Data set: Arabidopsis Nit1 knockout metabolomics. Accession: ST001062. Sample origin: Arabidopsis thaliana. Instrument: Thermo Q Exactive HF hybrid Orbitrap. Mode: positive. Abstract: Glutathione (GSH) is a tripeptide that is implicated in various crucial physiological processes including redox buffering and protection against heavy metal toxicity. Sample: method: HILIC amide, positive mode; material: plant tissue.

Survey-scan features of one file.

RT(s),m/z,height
283,116.0791,1.4e6
283,99.0441,1.4e6
283,102.1279,6.6e6
283,118.0820,5.9e6
283,218.1034,1.9e6
283,436.1230,1.4e6
283,465.2637,1.0e6
283,117.4340,9.0e5
284,60.0811,1.6e6
284,477.2752,3.7e6
284,138.1278,2.3e6
284,478.1240,1.8e6
284,377.1751,9.2e5
285,163.1330,2.4e6
285,409.1767,1.4e6
285,306.1011,1.1e6
286,99.0442,1.3e6
286,293.0991,7.9e6
286,158.0272,6.0e6
286,60.0811,3.8e6
286,286.1289,1.2e6
287,142.0864,2.9e6
287,267.0979,3.2e6
287,343.2959,2.8e6
287,399.1532,2.7e6
287,383.1793,2.1e6
287,538.2288,1.6e6
287,137.0459,1.5e6
287,224.0920,1.1e6
287,88.0758,3.7e6
287,103.0579,3.3e6
287,366.2127,2.0e6
287,200.0920,9.9e5
289,387.1419,2.5e6
289,300.1657,1.2e6
289,373.0900,1.1e6
289,371.1676,9.4e5
289,416.4230,1.3e6
290,92.0369,1.6e6
290,104.3993,2.5e6
291,570.2186,4.8e6
291,352.1606,2.6e6
291,103.8163,2.3e6
291,270.2026,1.9e6
291,350.1448,1.1e6
291,418.1350,9.6e5
291,105.1041,7.3e6
291,114.1669,3.2e6
291,103.8149,2.3e6
291,104.4005,2.1e6
291,219.0654,1.2e6
292,102.8221,2.5e6
292,207.2069,1.2e6
292,373.1285,7.7e6
292,108.1321,4.1e6
292,409.1474,3.3e6
292,355.1178,3.1e6
292,426.1245,2.6e6
292,591.1477,2.1e6
292,354.1761,1.3e6
292,575.1733,1.2e6
292,375.1055,9.2e5
293,102.8208,2.6e6
293,105.4171,2.5e6
293,416.4427,1.7e6
293,104.1261,6.2e6
293,141.0658,3.0e6
293,105.1134,1.5e6
293,137.0598,8.9e5
293,305.1000,3.6e6
293,104.1169,2.1e6
293,721.5573,9.7e5
294,104.0959,1.7e6
294,289.1261,1.9e6
294,114.0662,1.2e6
295,433.1132,4.3e6
295,392.0746,3.3e6
295,284.1706,2.7e6
295,720.5545,2.2e6
295,267.1441,1.9e6
295,600.2291,1.7e6
295,376.1005,1.1e6
295,86.0965,2.8e6
295,343.2958,1.4e6
295,277.0110,9.1e5
296,130.0500,5.2e6
296,116.0706,1.1e6
296,83.0605,9.2e5
297,371.1453,5.1e6
297,192.0657,3.2e6
297,308.1101,2.5e6
297,207.1053,2.2e6
297,176.1105,2.0e6
297,231.1342,1.9e6
297,326.1238,1.9e6
297,146.0602,1.4e6
297,189.0946,1.3e6
297,342.1764,1.1e6
297,207.0655,1.0e6
297,105.4177,9.4e5
298,124.1122,1.9e6
298,204.0878,1.7e6
298,481.1349,1.3e6
298,111.0918,1.2e6
298,140.0819,1.1e6
298,147.0766,1.1e6
298,211.1192,8.8e5
299,282.1550,1.1e6
299,102.1280,7.5e6
299,153.1275,3.4e6
300,177.0660,3.1e6
300,436.1228,9.9e5
300,104.4006,1.8e6
300,416.4330,3.0e6
300,478.1241,2.1e6
300,60.0810,1.3e6
301,138.1278,2.9e6
301,218.1034,2.8e6
301,103.8151,1.8e6
301,102.8216,2.2e6
301,104.3992,2.2e6
301,103.8161,2.2e6
301,129.1024,1.1e6
302,474.2340,1.0e6
303,373.1286,6.1e6
303,570.2188,4.2e6
303,393.1348,3.5e6
303,355.1179,2.0e6
303,61.0399,1.4e6
303,92.0370,1.3e6
303,591.1480,1.1e6
303,146.9805,1.6e6
304,124.0871,1.2e6
304,116.0707,3.2e6
304,377.1608,2.1e6
304,600.2292,1.6e6
305,466.2189,6.4e6
305,364.1718,6.0e6
305,130.0500,4.5e6
305,399.2164,2.4e6
305,661.2434,1.3e6
305,449.1924,1.2e6
305,90.0551,9.1e5
305,175.1153,2.7e6
305,72.0809,1.2e6
305,501.2636,1.0e6
306,400.2367,1.6e6
306,154.0724,8.8e5
307,70.0653,5.2e6
307,433.1134,3.3e6
307,639.2615,1.3e6
307,140.0707,5.7e6
307,116.0707,5.5e6
307,130.0500,4.9e6
307,176.1106,3.0e6
307,291.1819,9.7e5
307,105.1105,6.9e6
309,70.0653,5.0e6
309,117.0574,2.7e6
309,130.0501,4.8e6
309,124.1122,2.3e6
309,204.0875,2.0e6
309,481.1348,1.9e6
309,464.1082,1.2e6
310,118.0652,2.6e6
310,249.1159,1.4e6
311,293.1169,4.9e6
311,302.1238,3.4e6
311,437.0785,1.1e6
311,301.1398,1.0e6
312,506.1663,4.4e6
312,73.0649,1.0e6
313,182.0306,2.3e6
313,326.1237,1.1e6
313,457.2073,3.0e6
313,191.1432,2.8e6
313,117.0574,1.9e6
313,209.1539,1.8e6
313,474.2339,1.6e6
313,133.1013,1.6e6
313,396.2235,1.4e6
313,137.0962,9.6e5
314,520.3404,4.1e6
314,309.0941,1.3e6
314,252.0902,1.1e6
314,162.0551,7.2e6
314,213.0366,6.7e6
314,416.1377,4.3e6
314,254.0848,4.2e6
314,132.0479,3.0e6
314,284.1343,1.3e6
314,271.1657,1.1e6
314,558.2816,4.5e6
314,308.1343,3.9e6
314,289.0922,3.1e6
314,127.0391,2.6e6
314,73.0649,2.0e6
314,145.0497,1.8e6
314,85.0285,1.4e6
314,97.0286,1.3e6
314,325.0889,9.5e5
314,341.1348,9.0e5
314,502.1681,8.9e5
315,166.0726,2.0e6
316,153.1276,8.2e6
316,205.0433,7.6e6
316,479.0796,7.6e6
316,117.0574,4.7e6
316,177.0483,4.2e6
316,558.1913,4.0e6
316,513.1333,3.9e6
316,319.1445,2.9e6
316,518.3248,2.5e6
316,96.0445,2.2e6
316,147.0555,1.9e6
316,381.1121,1.7e6
316,99.7785,1.7e6
316,189.0483,1.6e6
316,145.0525,1.2e6
316,99.7806,1.0e6
316,219.0590,9.7e5
316,132.0446,9.0e5
316,368.2284,3.7e6
317,448.1819,3.6e6
317,73.0649,2.0e6
317,404.1954,1.1e6
317,207.1053,1.0e6
318,102.1279,3.9e6
318,269.1023,2.8e6
318,193.0897,1.2e6
318,202.1805,1.0e6
318,175.0790,9.9e5
318,428.1606,9.8e5
318,383.2184,9.8e5
318,96.0445,5.9e6
318,324.1480,3.4e6
318,275.1106,1.2e6
318,350.1273,9.2e5
319,68.1296,1.5e6
319,66.1155,1.1e6
319,96.0445,4.5e6
319,129.1024,2.0e6
319,208.0828,6.5e6
319,370.1357,5.0e6
319,190.0720,8.9e5
320,169.2573,6.8e6
320,346.1501,5.5e6
320,118.0653,2.1e6
320,520.3405,6.2e6
320,287.1242,2.4e6
320,513.1211,2.1e6
320,84.1261,9.5e5
321,294.0975,1.5e6
321,516.1717,1.5e6
321,496.3404,5.0e6
321,170.1402,3.0e6
321,114.0915,9.3e5
322,464.2133,1.9e6
322,158.0813,7.4e6
322,298.1501,5.7e6
322,518.3248,5.6e6
322,130.0501,5.5e6
322,303.1055,4.7e6
322,319.0794,3.4e6
322,485.1425,2.0e6
322,127.0728,1.7e6
322,84.0445,1.6e6
322,81.0448,1.5e6
322,286.1289,1.1e6
322,76.0758,1.1e6
322,147.0766,1.0e6
322,469.1686,9.3e5
323,118.0322,2.3e6
323,232.1295,9.3e5
323,144.0657,2.6e6
324,99.0554,6.5e6
324,88.0758,6.4e6
324,81.0449,2.8e6
325,88.0758,5.8e6
325,310.1474,4.2e6
325,502.1562,1.1e6
325,366.1779,1.1e6
325,121.0658,1.1e6
325,474.1614,1.0e6
325,531.1286,6.7e6
325,385.1246,5.7e6
325,191.0486,4.9e6
325,719.1229,4.3e6
325,703.1490,3.5e6
325,488.1403,1.8e6
326,138.0915,7.0e6
326,376.1609,9.0e5
327,807.3458,1.9e6
327,103.0544,1.4e6
327,90.0915,5.5e6
327,119.0493,3.1e6
327,359.9855,9.3e5
327,356.2563,8.8e5
328,240.0691,7.6e6
328,499.1055,1.5e6
328,326.0636,1.1e6
328,89.5264,7.7e6
328,147.0442,6.8e6
328,341.1633,5.9e6
328,89.5282,5.4e6
328,91.0544,4.6e6
328,340.0791,3.3e6
328,118.0652,2.9e6
328,225.0759,2.5e6
328,414.1618,1.2e6
328,89.7772,1.2e6
328,234.1240,1.1e6
328,154.0863,1.1e6
328,321.1085,6.3e6
328,279.0835,1.3e6
328,460.1453,1.3e6
328,556.2395,9.0e5
329,270.1550,6.4e6
329,253.1284,4.8e6
329,126.0663,1.2e6
329,307.1767,4.2e6
329,120.0657,1.2e6
330,344.1166,5.4e6
330,96.0809,4.8e6
330,287.1240,2.1e6
330,453.1035,4.6e6
330,133.0609,1.8e6
330,436.0767,1.8e6
330,145.0497,1.6e6
330,85.0285,1.1e6
331,229.1073,1.4e6
331,163.0602,9.4e5
331,647.2718,3.4e6
331,191.1432,2.1e6
332,148.0792,6.6e6
332,130.0500,4.5e6
332,310.1323,2.2e6
332,395.1315,1.5e6
332,434.2025,1.4e6
332,406.1711,1.2e6
332,116.1072,1.5e6
332,352.1971,1.4e6
332,320.1344,1.4e6
333,544.2765,1.2e6
333,92.0369,1.1e6
333,127.1231,7.4e6
333,89.0941,2.6e6
333,283.2385,1.3e6
333,439.1581,8.9e5
334,89.0727,7.3e6
334,333.1296,4.0e6
334,245.1498,1.2e6
334,307.1227,1.1e6
334,319.1139,1.1e6
334,313.0324,5.8e6
334,322.1686,4.2e6
334,129.1023,3.2e6
334,74.0714,3.1e6
334,87.8491,2.6e6
334,87.0744,2.3e6
334,84.0810,2.3e6
334,534.4158,1.3e6
334,235.1001,1.3e6
334,427.1006,9.7e5
334,382.1713,9.1e5
334,87.8484,2.6e6
334,88.3041,2.3e6
334,89.0949,2.2e6
335,88.3033,2.6e6
335,301.1585,2.6e6
335,318.2027,2.3e6
336,112.0870,5.9e6
336,314.0357,1.0e6
336,461.1448,9.6e5
336,158.0272,5.9e6
336,231.1342,3.2e6
336,214.0778,8.9e5
336,312.1292,1.4e6
337,303.0844,5.7e6
337,297.0585,5.0e6
337,374.0765,3.8e6
337,212.0234,2.7e6
337,412.0324,2.5e6
337,396.0585,1.9e6
337,385.1247,1.3e6
337,185.1651,1.2e6
337,538.1325,1.2e6
337,360.1188,1.0e6
337,69.2900,9.0e5
337,158.0813,5.9e6
337,156.1133,4.6e6
337,287.1104,4.4e6
337,363.0691,3.8e6
337,229.1073,2.0e6
337,208.0688,1.5e6
337,145.0497,1.5e6
337,341.0871,1.3e6
337,85.0285,1.0e6
337,719.1232,9.9e5
337,310.1865,9.3e5
